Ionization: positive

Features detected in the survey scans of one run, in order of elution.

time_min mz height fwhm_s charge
14.65 687.108 1.9e1 5 -
14.65 115.963 1.7e1 3 -
14.65 552.533 1.5e1 7 -
14.65 483.270 7.6e1 14 -
14.65 947.513 2.8e1 6 -
14.65 536.178 2.6e1 14 -
14.65 417.241 1.3e1 3 -
14.66 243.882 3.9e1 6 -
14.66 988.526 2.7e1 5 -
14.67 966.541 4.4e1 2 -
14.67 685.129 2.6e1 2 -
14.68 271.094 6.6e1 4 -
14.68 512.222 2.7e1 7 -
14.68 484.273 2.1e1 3 -
14.69 1318.647 7.7e1 3 1
14.69 589.239 3.0e1 3 -
14.69 947.526 2.6e1 5 -
14.69 368.131 2.1e1 4 -
14.69 115.968 1.7e1 2 -
14.69 882.179 1.3e1 5 -
14.70 367.624 5.7e1 4 -
14.70 312.264 5.4e1 11 -
14.70 388.143 4.9e1 5 1
14.70 780.251 3.9e1 5 -
14.70 1101.535 3.9e1 4 -
14.70 873.352 3.0e1 3 -
14.70 1305.629 1.5e1 3 -
14.71 727.471 3.6e1 7 -
14.71 368.628 2.6e1 3 -
14.71 578.203 2.4e1 4 -
14.71 271.596 2.4e1 7 -
14.71 722.363 2.0e1 3 -
14.71 245.880 2.0e1 8 -
14.71 566.547 1.7e1 5 -
14.71 492.450 1.3e1 5 -
14.71 540.191 7.3e1 10 -
14.71 528.329 2.9e1 9 -
14.71 511.223 2.8e1 9 -
14.71 755.499 2.3e1 4 -
14.71 1025.466 2.1e1 5 -
14.71 142.993 1.9e1 3 -
14.72 732.421 7.5e1 5 -
14.72 754.513 3.5e1 6 -
14.72 640.118 2.7e1 9 -
14.72 617.411 2.0e1 4 -
14.72 531.393 1.7e1 4 -
14.72 1123.348 1.6e1 3 -
14.73 483.269 6.9e1 8 -
14.73 290.612 4.3e1 7 -
14.73 291.611 3.4e1 17 -
14.73 524.518 1.6e1 3 -
14.74 754.499 4.4e1 6 -
14.74 604.563 1.4e1 3 -
14.75 383.187 2.5e1 3 -
14.75 686.131 1.9e1 11 -
14.75 622.599 1.4e1 4 -
14.76 449.264 7.3e1 30 -
14.76 562.529 1.9e1 4 -
14.76 576.544 1.4e1 5 -
14.76 542.193 4.0e1 10 -
14.76 968.548 2.9e1 10 -
14.76 284.912 2.3e1 5 -
14.76 540.446 2.2e1 8 -
14.76 165.985 1.4e1 4 -
14.77 449.257 7.7e1 5 -
14.77 521.218 1.4e1 2 -
14.77 636.605 1.3e1 5 -
14.78 1024.441 1.6e1 4 -
14.79 468.276 3.4e1 3 -
14.79 685.128 2.7e1 8 -
14.79 548.516 1.7e1 4 -
14.79 537.171 1.5e1 5 -
14.79 628.564 1.5e1 4 -
14.80 967.540 5.0e1 13 -
14.80 641.115 3.8e1 6 -
14.80 1021.453 3.0e1 5 -
14.80 508.257 2.7e1 9 -
14.80 433.240 2.6e1 6 -
14.80 546.488 1.7e1 4 -
14.80 424.364 1.4e1 4 -
14.81 991.555 1.6e1 4 -
14.81 591.567 1.4e1 8 -
14.82 512.226 2.4e1 3 -
14.82 513.226 1.7e1 7 -
14.82 646.615 2.0e1 3 -
14.83 291.619 3.3e1 9 -
14.83 182.960 3.2e1 3 -
14.83 639.128 3.0e1 4 -
14.83 685.118 2.7e1 7 -
14.83 496.414 1.5e1 6 -
14.84 542.201 4.7e1 7 -
14.84 687.142 3.2e1 5 -
14.84 101.071 3.1e1 9 -
14.84 245.885 2.9e1 6 -
14.84 600.529 1.6e1 4 -
14.84 682.144 1.6e1 6 -
14.85 115.966 3.6e1 5 -
14.85 726.484 3.2e1 4 -
14.85 874.509 3.1e1 5 -
14.85 100.011 2.2e1 16 -
14.85 1023.451 2.1e1 2 -
14.85 512.505 1.6e1 3 -
14.85 674.653 1.5e1 2 -
14.85 532.471 1.5e1 5 -
14.85 101.011 1.5e1 10 -
14.85 851.513 1.4e1 4 -
14.86 873.494 4.7e1 3 -
14.86 968.554 2.7e1 6 -
14.86 868.545 2.0e1 3 -
14.86 540.427 1.7e1 3 -
14.86 399.393 1.5e1 4 -
14.87 524.503 2.3e1 5 -
14.87 582.590 1.8e1 7 -
14.87 380.338 1.3e1 9 -
14.87 506.259 3.0e1 6 -
14.87 578.553 2.5e1 14 -
14.87 564.529 1.9e1 5 -
14.87 970.572 1.8e1 8 -
14.88 969.547 3.2e1 7 -
14.88 510.481 3.1e1 6 -
14.89 552.545 2.5e1 9 -
14.89 537.185 1.8e1 6 -
14.90 630.581 1.9e1 4 -
14.91 271.100 2.8e1 3 -
14.91 142.990 2.4e1 6 -
14.91 536.514 2.3e1 8 -
14.92 140.996 5.6e1 6 -
14.92 687.133 2.8e1 19 -
14.92 145.952 2.8e1 5 -
14.92 682.156 2.5e1 8 -
14.92 265.249 2.5e1 5 -
14.92 508.476 2.3e1 7 -
14.92 520.478 2.0e1 8 -
14.92 560.510 1.6e1 3 -
14.93 243.883 7.2e1 5 -
14.93 641.115 3.3e1 6 -
14.93 534.501 1.9e1 3 -
14.93 424.353 1.7e1 9 -
14.93 100.957 1.4e1 6 -
14.93 620.599 2.2e1 5 -
14.93 114.012 1.8e1 3 -
14.93 545.183 1.6e1 4 -
14.93 624.640 1.5e1 3 -
14.93 435.246 1.5e1 5 -
14.93 686.130 1.4e1 5 -
14.94 523.248 2.8e1 6 -
14.94 165.991 2.8e1 10 -
14.94 315.281 1.9e1 5 -
14.94 688.141 1.6e1 5 -
14.95 1023.476 2.0e1 7 -
14.95 632.618 1.8e1 5 -
14.95 523.233 1.8e1 7 -
14.95 241.885 1.7e1 9 -
14.96 223.988 3.8e1 14 -
14.96 508.491 2.8e1 5 -
14.97 466.270 3.0e1 8 -
14.97 620.622 2.4e1 3 -
14.97 582.581 2.1e1 6 -
14.97 540.540 2.0e1 5 -
14.97 1027.492 1.4e1 6 -
14.98 991.546 2.8e1 7 -
14.98 182.188 1.9e1 20 -
14.98 286.904 1.5e1 5 -
14.98 670.609 1.3e1 4 -
14.98 304.976 3.9e1 5 -
14.98 604.569 2.1e1 8 -
14.98 364.357 1.8e1 4 -
14.98 113.969 1.4e1 4 -
14.99 542.202 6.3e1 6 -
14.99 454.403 3.4e1 3 -
14.99 291.614 2.7e1 5 -
14.99 684.143 2.5e1 6 -
14.99 530.347 2.5e1 8 -
14.99 582.235 2.3e1 4 -
14.99 564.541 1.7e1 8 -
14.99 686.639 1.7e1 5 -
15.00 510.506 2.4e1 5 -
15.00 622.629 2.3e1 7 -
15.00 992.543 1.7e1 3 -
15.00 638.670 1.6e1 5 -
15.01 395.362 4.2e1 2 -
15.01 486.292 3.2e1 7 -
15.02 534.499 2.5e1 6 -
15.02 590.556 2.3e1 7 -
15.02 594.575 2.3e1 4 -
15.03 505.256 7.2e1 8 -
15.03 498.495 1.7e1 5 -
15.04 582.222 2.8e1 4 -
15.04 146.982 2.5e1 4 -
15.04 586.534 1.6e1 7 -
15.04 595.597 1.6e1 6 -
15.04 565.543 1.5e1 6 -
15.04 304.971 4.2e1 12 -
15.04 606.580 2.7e1 5 -
15.04 110.019 2.0e1 11 -
15.04 664.674 1.6e1 4 -
15.05 115.967 5.8e1 10 -
15.05 311.259 3.3e1 4 -
15.05 544.191 2.8e1 5 -
15.05 548.509 2.7e1 5 -
